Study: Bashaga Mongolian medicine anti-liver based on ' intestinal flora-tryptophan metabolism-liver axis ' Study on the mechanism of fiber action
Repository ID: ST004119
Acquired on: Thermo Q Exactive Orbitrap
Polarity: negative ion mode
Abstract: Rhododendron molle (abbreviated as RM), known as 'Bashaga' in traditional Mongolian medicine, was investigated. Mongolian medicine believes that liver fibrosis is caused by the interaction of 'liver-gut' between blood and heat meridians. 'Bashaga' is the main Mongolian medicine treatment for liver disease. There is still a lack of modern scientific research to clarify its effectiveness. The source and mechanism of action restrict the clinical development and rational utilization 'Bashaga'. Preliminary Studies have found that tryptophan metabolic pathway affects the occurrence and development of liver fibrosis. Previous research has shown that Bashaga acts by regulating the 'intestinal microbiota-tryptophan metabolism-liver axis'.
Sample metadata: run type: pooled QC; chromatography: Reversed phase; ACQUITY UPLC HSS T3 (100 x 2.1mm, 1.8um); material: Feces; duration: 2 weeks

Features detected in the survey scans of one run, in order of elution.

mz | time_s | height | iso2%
162.9127 | 538 | 6.4e4 | -
244.8966 | 538 | 6.3e4 | -
116.9314 | 538 | 6.3e4 | -
160.9345 | 538 | 5.9e4 | -
461.3640 | 538 | 5.8e4 | -
329.0283 | 538 | 5.5e4 | -
365.2699 | 538 | 5.3e4 | -
533.3847 | 538 | 5.2e4 | -
134.8514 | 538 | 4.2e4 | -
245.9032 | 538 | 3.8e4 | -
447.3117 | 540 | 1.5e5 | -
503.2099 | 540 | 9.7e4 | -
582.2337 | 540 | 7.0e4 | -
249.8919 | 540 | 5.7e4 | -
237.0613 | 540 | 5.4e4 | -
411.1846 | 540 | 5.0e4 | -
196.8107 | 540 | 4.6e4 | -
154.8677 | 540 | 3.8e4 | -
353.8489 | 540 | 3.8e4 | -
197.9058 | 540 | 3.8e4 | -
145.9407 | 540 | 3.8e4 | -
508.3723 | 542 | 5.3e4 | -
253.7938 | 542 | 4.7e4 | -
358.8411 | 542 | 2.9e4 | -
551.3438 | 544 | 4.6e5 | -
591.3188 | 544 | 3.7e5 | -
583.4579 | 544 | 2.2e5 | -
173.9253 | 544 | 1.6e5 | -
405.3014 | 544 | 1.2e5 | -
778.5670 | 544 | 6.6e4 | -
345.2436 | 544 | 6.6e4 | -
585.3520 | 546 | 3.6e5 | -
389.2700 | 546 | 3.3e5 | -
257.2121 | 546 | 2.9e5 | -
538.3236 | 546 | 2.8e5 | -
636.3495 | 546 | 1.9e5 | -
413.2685 | 546 | 1.9e5 | -
640.2920 | 546 | 1.9e5 | -
506.3248 | 546 | 1.8e5 | -
409.2959 | 546 | 1.6e5 | -
511.3047 | 546 | 1.6e5 | -
293.2488 | 546 | 1.4e5 | -
558.3333 | 546 | 1.1e5 | -
475.3279 | 546 | 1.1e5 | -
508.3409 | 546 | 1.1e5 | -
668.2867 | 546 | 9.9e4 | -
488.1554 | 546 | 9.5e4 | -
390.1610 | 546 | 7.2e4 | -
324.8462 | 546 | 6.4e4 | -
541.3174 | 546 | 6.3e4 | -
225.8970 | 546 | 4.9e4 | -
342.1142 | 546 | 4.9e4 | -
554.7191 | 546 | 4.5e4 | -
480.2871 | 546 | 4.4e4 | -
489.3588 | 546 | 3.9e4 | -
579.4264 | 546 | 3.9e4 | -
279.1966 | 546 | 3.6e4 | -
299.9189 | 546 | 3.0e4 | -
365.1403 | 546 | 3.0e4 | -
473.3275 | 549 | 2.8e5 | -
221.8421 | 549 | 4.6e4 | -
560.3304 | 549 | 3.8e4 | -
252.9161 | 549 | 3.6e4 | -
242.8873 | 549 | 3.6e4 | -
207.9307 | 549 | 3.6e4 | -
147.9410 | 549 | 3.3e4 | -
401.2698 | 551 | 1.5e5 | -
215.8680 | 551 | 1.0e5 | -
441.2314 | 551 | 1.0e5 | -
457.3327 | 551 | 9.2e4 | -
125.8720 | 551 | 7.8e4 | -
489.3224 | 551 | 7.6e4 | -
217.8651 | 551 | 6.8e4 | -
612.3153 | 551 | 6.0e4 | -
449.3274 | 551 | 3.5e4 | -
165.8936 | 551 | 3.3e4 | -
535.3090 | 551 | 3.1e4 | -
212.9104 | 551 | 2.5e4 | -
469.3325 | 553 | 3.6e5 | -
426.1717 | 553 | 3.4e5 | -
460.0822 | 553 | 3.3e5 | -
416.1429 | 553 | 3.0e5 | -
458.0854 | 553 | 2.9e5 | -
325.2749 | 553 | 1.6e5 | -
236.8167 | 553 | 1.2e5 | -
495.3112 | 553 | 1.1e5 | -
381.3375 | 553 | 7.0e4 | -
447.3116 | 553 | 6.6e4 | -
627.4838 | 553 | 6.2e4 | -
441.2632 | 553 | 5.0e4 | -
506.3404 | 553 | 3.5e4 | -
404.8459 | 553 | 2.6e4 | -
375.2905 | 555 | 4.1e5 | -
443.1740 | 555 | 3.4e5 | -
445.1742 | 555 | 2.2e5 | -
482.1467 | 555 | 1.5e5 | -
535.4005 | 555 | 9.5e4 | -
471.3105 | 555 | 4.7e4 | -
545.2574 | 555 | 3.9e4 | -
195.1384 | 555 | 3.2e4 | -
